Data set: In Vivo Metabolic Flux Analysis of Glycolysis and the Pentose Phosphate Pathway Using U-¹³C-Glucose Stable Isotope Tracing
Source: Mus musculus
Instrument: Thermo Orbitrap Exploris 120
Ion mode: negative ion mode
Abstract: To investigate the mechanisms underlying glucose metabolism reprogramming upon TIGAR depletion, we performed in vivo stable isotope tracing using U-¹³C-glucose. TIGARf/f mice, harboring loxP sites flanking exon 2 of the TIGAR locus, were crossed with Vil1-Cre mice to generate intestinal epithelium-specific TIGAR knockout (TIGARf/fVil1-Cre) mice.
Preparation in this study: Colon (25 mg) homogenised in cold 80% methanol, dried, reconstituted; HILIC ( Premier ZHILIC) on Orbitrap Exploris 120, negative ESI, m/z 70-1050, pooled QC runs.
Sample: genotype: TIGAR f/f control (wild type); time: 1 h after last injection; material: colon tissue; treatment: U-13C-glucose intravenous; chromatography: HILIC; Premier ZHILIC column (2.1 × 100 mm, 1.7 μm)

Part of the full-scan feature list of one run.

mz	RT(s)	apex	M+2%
117.9287	204	1.9e5	-
190.8593	204	4.1e5	-
219.8454	204	2.3e5	-
121.9441	205	2.8e5	-
119.9470	205	8.3e5	-
217.0030	205	7.8e5	-
173.0091	205	4.1e5	-
116.9725	205	2.0e5	-
146.9660	205	1.0e6	-
201.0255	205	5.2e5	17
92.0345	205	3.8e5	-
234.9758	206	3.5e5	43
142.9986	206	5.0e5	-
116.9725	206	4.0e5	-
143.9915	206	2.0e5	-
135.9210	206	2.3e5	-
162.9399	206	2.2e5	-
232.9247	206	1.7e5	-
154.9474	207	4.6e5	-
172.9579	207	3.3e5	-
112.9856	207	1.9e5	-
196.9943	207	1.8e5	-
85.0043	207	6.3e5	-
132.9464	207	4.8e5	-
159.9654	207	4.3e5	-
221.0307	207	1.3e6	-
208.1190	207	5.0e5	-
92.0345	207	4.6e5	-
119.0170	207	4.3e5	-
110.9853	207	3.9e5	-
134.0473	207	3.2e5	-
256.0592	207	2.6e5	-
298.1297	207	1.7e5	-
215.1401	208	2.9e5	-
282.9991	208	2.6e5	-
478.9531	208	1.7e5	-
158.9948	208	3.5e5	-
826.8560	208	2.6e5	-
426.8774	208	2.1e5	-
330.8979	208	1.9e5	-
622.8313	208	1.7e5	-
71.8755	209	4.6e5	-
328.9005	209	3.3e5	-
506.8883	209	3.3e5	-
130.0874	209	1.9e5	-
524.8544	209	1.8e5	-
784.7880	209	9.4e5	-
788.7847	209	2.0e5	-
203.0866	209	6.3e5	-
846.8261	209	6.2e5	-
71.8755	209	6.2e5	-
454.9176	209	5.9e5	-
552.8945	209	5.9e5	-
980.7414	209	5.9e5	-
884.7632	209	5.3e5	-
356.9411	209	4.5e5	-
408.9113	209	4.3e5	-
72.0975	209	2.4e5	-
720.8085	209	2.2e5	-
202.0788	210	1.2e6	-
650.8716	210	1.1e6	14
748.8489	210	7.9e5	18
588.8340	210	6.2e5	-
201.0710	210	3.3e5	-
82.7619	210	3.2e5	-
142.9752	210	3.0e5	-
590.8319	210	2.7e5	-
436.9062	210	2.3e5	-
93.6484	210	1.7e5	-
89.0245	210	1.5e6	-
1038.7833	210	6.7e5	78
944.8033	210	4.0e5	-
120.0316	210	2.5e5	-
255.9712	210	8.4e5	-
786.7861	210	5.2e5	-
338.9290	210	2.4e5	-
882.7648	210	8.8e5	-
688.8089	210	5.5e5	-
310.9344	210	4.1e5	-
203.0822	211	1.8e5	-
604.8654	211	2.8e5	-
434.9479	211	8.3e5	-
532.9249	211	5.0e5	36
982.7401	211	4.3e5	-
632.8998	211	2.2e5	-
686.8109	212	9.5e5	-
238.9939	212	6.6e5	-
630.9019	212	5.9e5	-
728.8790	212	3.7e5	-
336.9710	212	1.1e6	17
112.0516	212	4.2e5	-
156.9875	212	2.0e5	-
436.9458	212	1.9e5	-
785.7915	212	1.7e5	-
119.0170	213	3.0e5	-
112.9856	213	1.9e5	-
159.9654	213	4.3e5	-
168.9894	213	2.1e5	-
221.0307	214	1.2e6	-
223.0823	214	6.8e5	-
134.0472	214	3.1e5	-
163.0612	214	2.6e5	-
85.0295	214	2.0e5	-
235.9737	214	5.9e5	-
208.1190	214	5.3e5	-
119.0170	214	4.6e5	-
215.1037	214	1.7e5	-
768.8141	214	2.3e5	-
419.0638	215	1.2e6	3
112.0517	215	4.4e5	-
418.0675	215	3.0e5	-
670.8372	215	2.4e5	47
115.0513	215	2.0e5	-
223.0283	215	1.9e5	-
88.0404	215	6.7e5	-
85.0043	215	6.3e5	-
159.9654	215	4.4e5	-
159.9654	216	4.9e5	-
159.9654	217	4.9e5	-
92.0345	218	2.6e5	-
154.9474	219	6.9e5	-
196.9943	219	2.5e5	-
102.0561	219	2.3e5	-
232.9247	220	2.1e5	-
162.9399	220	2.1e5	-
142.9986	220	3.8e5	-
87.0087	220	3.6e5	-
173.0568	221	3.6e5	-
172.9579	221	5.2e5	-
166.0291	221	1.7e5	-
143.9915	221	1.8e5	-
163.0248	222	8.1e5	-
217.0030	222	6.7e5	-
105.0193	222	5.4e5	-
145.0143	222	2.0e5	-
156.9909	223	1.1e6	-
166.0292	223	6.8e5	-
242.0435	223	4.8e5	-
173.0091	223	4.0e5	-
89.0244	223	1.3e6	-
87.0087	223	8.1e5	-
129.0194	223	7.2e5	-
226.9964	223	2.5e5	-
71.0139	223	2.2e5	-
105.0193	224	8.1e5	4
191.0197	224	3.3e5	-
99.0088	224	2.5e5	-
170.0459	224	2.2e5	-
283.0684	224	2.1e5	-
146.0823	224	8.9e5	-
220.1191	224	2.6e5	-
147.0299	224	1.7e5	-
179.0561	224	4.9e5	-
183.0275	224	2.2e5	-
166.0180	224	2.0e5	-
217.0030	225	7.5e5	-
142.9986	225	5.7e5	-
133.0143	225	1.8e5	-
300.0395	225	4.7e5	5
146.9660	225	2.9e5	-
134.8947	225	2.1e5	-
168.9894	225	2.0e5	-
172.9579	226	4.4e5	-
156.9909	226	7.0e5	-
116.9725	226	1.9e5	-
130.0510	226	5.2e5	-
85.0043	226	3.7e5	-
146.9660	226	3.7e5	-
173.0931	226	2.8e5	-
143.9915	227	2.1e5	-
116.9286	227	8.8e5	-
166.0132	227	3.9e5	-
142.9986	227	3.4e5	-
165.0054	227	3.1e5	-
115.0037	227	2.0e5	-
191.0197	227	2.5e5	-
116.9286	228	8.9e5	-
194.9059	228	5.8e5	-
173.0931	228	4.2e5	-
224.9589	228	2.9e5	-
206.0104	228	2.4e5	-
221.9844	228	1.9e5	-
208.9850	228	8.6e5	-
126.0032	228	6.6e5	-
85.0043	228	5.4e5	-
314.0177	228	3.3e5	-
272.9999	228	3.3e5	-
335.0495	229	1.5e6	-
596.9452	229	4.8e5	-
558.9894	229	4.8e5	-
433.9745	229	4.5e5	-
574.9635	229	4.0e5	35
449.9486	229	3.3e5	-
580.9711	229	2.9e5	-
418.0007	229	2.3e5	-
612.9190	229	2.3e5	-
248.9358	229	9.1e5	-
135.0299	229	6.0e5	-
168.0181	229	5.5e5	-
179.0561	229	4.2e5	-
